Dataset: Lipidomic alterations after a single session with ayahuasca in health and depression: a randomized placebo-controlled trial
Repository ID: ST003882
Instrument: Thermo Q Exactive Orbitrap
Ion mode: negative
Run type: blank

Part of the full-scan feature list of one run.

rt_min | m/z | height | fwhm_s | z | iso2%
10.39 | 275.0263 | 2.6e5 | 14 | - | -
10.39 | 537.0141 | 1.6e5 | 9 | - | -
10.40 | 338.9136 | 3.1e5 | 26 | - | -
10.40 | 617.2676 | 2.5e5 | 8 | - | -
10.40 | 465.3517 | 2.0e5 | 8 | - | -
10.40 | 118.9182 | 2.0e5 | 24 | - | -
10.40 | 445.2430 | 1.7e5 | 5 | - | -
10.41 | 423.4209 | 4.2e5 | 21 | - | -
10.41 | 373.0104 | 3.2e5 | 35 | - | -
10.41 | 304.9642 | 2.7e5 | 19 | - | -
10.41 | 228.0453 | 2.7e5 | 14 | - | -
10.41 | 216.9176 | 2.5e5 | 26 | - | -
10.41 | 475.8535 | 2.1e5 | 8 | - | -
10.41 | 621.0019 | 1.8e5 | 6 | - | -
10.42 | 765.3409 | 3.5e5 | 22 | - | -
10.42 | 312.8991 | 3.1e5 | 39 | - | -
10.42 | 183.0330 | 2.6e5 | 21 | - | -
10.42 | 140.9722 | 2.5e5 | 60 | - | -
10.42 | 415.8872 | 2.3e5 | 11 | - | -
10.42 | 216.0042 | 2.0e5 | 15 | - | -
10.42 | 494.8274 | 1.9e5 | 9 | - | -
10.42 | 441.0179 | 1.8e5 | 8 | - | -
10.43 | 547.2615 | 4.0e5 | 14 | - | -
10.43 | 616.2711 | 3.3e5 | 29 | - | -
10.43 | 767.2864 | 3.0e5 | 26 | - | -
10.43 | 457.9989 | 3.0e5 | 15 | - | -
10.43 | 465.4309 | 2.6e5 | 22 | - | -
10.43 | 209.9341 | 2.6e5 | 12 | - | -
10.43 | 870.6148 | 2.6e5 | 8 | - | -
10.43 | 437.2763 | 2.1e5 | 32 | - | -
10.43 | 305.1607 | 2.1e5 | 6 | - | -
10.43 | 269.0133 | 1.8e5 | 7 | - | -
10.44 | 803.2618 | 4.2e5 | 9 | - | -
10.44 | 667.3165 | 4.2e5 | 18 | - | -
10.44 | 598.3510 | 3.9e5 | 18 | - | -
10.44 | 634.3283 | 3.3e5 | 18 | - | -
10.44 | 332.8838 | 3.0e5 | 17 | - | -
10.44 | 369.3010 | 2.8e5 | 11 | - | -
10.44 | 592.9208 | 2.7e5 | 13 | - | -
10.44 | 141.0532 | 2.6e5 | 10 | - | -
10.44 | 401.9995 | 2.4e5 | 9 | - | -
10.44 | 354.9254 | 2.4e5 | 4 | - | -
10.45 | 759.5656 | 3.7e5 | 20 | - | -
10.45 | 695.6305 | 3.3e5 | 4 | - | -
10.45 | 271.2279 | 2.8e5 | 9 | - | -
10.45 | 507.4782 | 2.6e5 | 19 | - | -
10.45 | 418.9548 | 2.2e5 | 19 | - | -
10.47 | 537.3811 | 4.3e5 | 6 | - | -
10.47 | 469.3115 | 2.7e5 | 26 | - | -
10.47 | 254.9068 | 2.4e5 | 8 | - | -
10.47 | 185.1181 | 2.1e5 | 9 | - | -
10.47 | 693.2465 | 2.0e5 | 9 | - | -
10.48 | 550.8398 | 3.9e5 | 38 | - | -
10.48 | 684.5976 | 3.5e5 | 22 | - | -
10.48 | 383.9838 | 3.2e5 | 12 | - | -
10.48 | 689.3097 | 2.2e5 | 4 | - | -
10.49 | 766.2878 | 4.0e5 | 14 | - | -
10.49 | 355.0107 | 3.7e5 | 47 | - | -
10.49 | 445.2573 | 3.4e5 | 28 | - | -
10.49 | 300.0807 | 3.1e5 | 69 | - | -
10.49 | 382.3775 | 2.3e5 | 4 | - | -
10.50 | 255.9489 | 4.1e5 | 45 | - | -
10.50 | 418.9675 | 3.9e5 | 52 | - | -
10.50 | 285.0262 | 3.2e5 | 45 | - | -
10.50 | 174.9924 | 3.2e5 | 38 | - | -
10.50 | 407.2825 | 3.0e5 | 15 | - | -
10.50 | 316.9245 | 2.9e5 | 31 | - | -
10.50 | 360.0163 | 2.3e5 | 6 | - | -
10.50 | 287.9117 | 2.1e5 | 8 | - | -
10.50 | 456.8433 | 2.0e5 | 10 | - | -
10.50 | 124.8492 | 1.8e5 | 4 | - | -
10.52 | 635.3242 | 4.1e5 | 16 | - | -
10.52 | 294.8884 | 4.0e5 | 40 | - | -
10.52 | 302.9990 | 3.7e5 | 76 | - | -
10.52 | 556.8567 | 3.6e5 | 38 | - | -
10.52 | 314.9155 | 3.6e5 | 39 | - | -
10.52 | 733.5659 | 3.4e5 | 14 | - | -
10.52 | 319.0339 | 2.3e5 | 29 | - | -
10.52 | 124.8481 | 2.0e5 | 23 | - | -
10.53 | 256.9460 | 4.2e5 | 47 | - | -
10.53 | 375.8942 | 4.1e5 | 39 | - | -
10.53 | 459.3273 | 3.6e5 | 58 | - | -
10.53 | 531.2836 | 3.4e5 | 67 | - | -
10.53 | 442.9799 | 3.4e5 | 34 | - | -
10.53 | 711.3424 | 2.8e5 | 13 | - | -
10.53 | 382.9152 | 2.8e5 | 8 | - | -
10.53 | 717.3378 | 2.2e5 | 9 | - | -
10.53 | 224.9929 | 2.1e5 | 10 | - | -
10.54 | 534.8212 | 2.8e5 | 19 | - | -
10.54 | 378.9849 | 2.7e5 | 37 | - | -
10.55 | 561.4522 | 3.8e5 | 11 | - | -
10.55 | 510.9183 | 3.3e5 | 40 | - | -
10.55 | 366.2705 | 3.0e5 | 13 | - | -
10.55 | 469.0291 | 2.6e5 | 6 | - | -
10.55 | 333.1554 | 2.5e5 | 9 | - | -
10.55 | 390.8427 | 2.4e5 | 6 | - | -
10.55 | 354.9255 | 2.4e5 | 6 | - | -
10.55 | 421.2037 | 2.3e5 | 4 | - | -
10.56 | 472.9169 | 3.5e5 | 38 | - | -
10.56 | 178.9428 | 3.1e5 | 11 | - | -
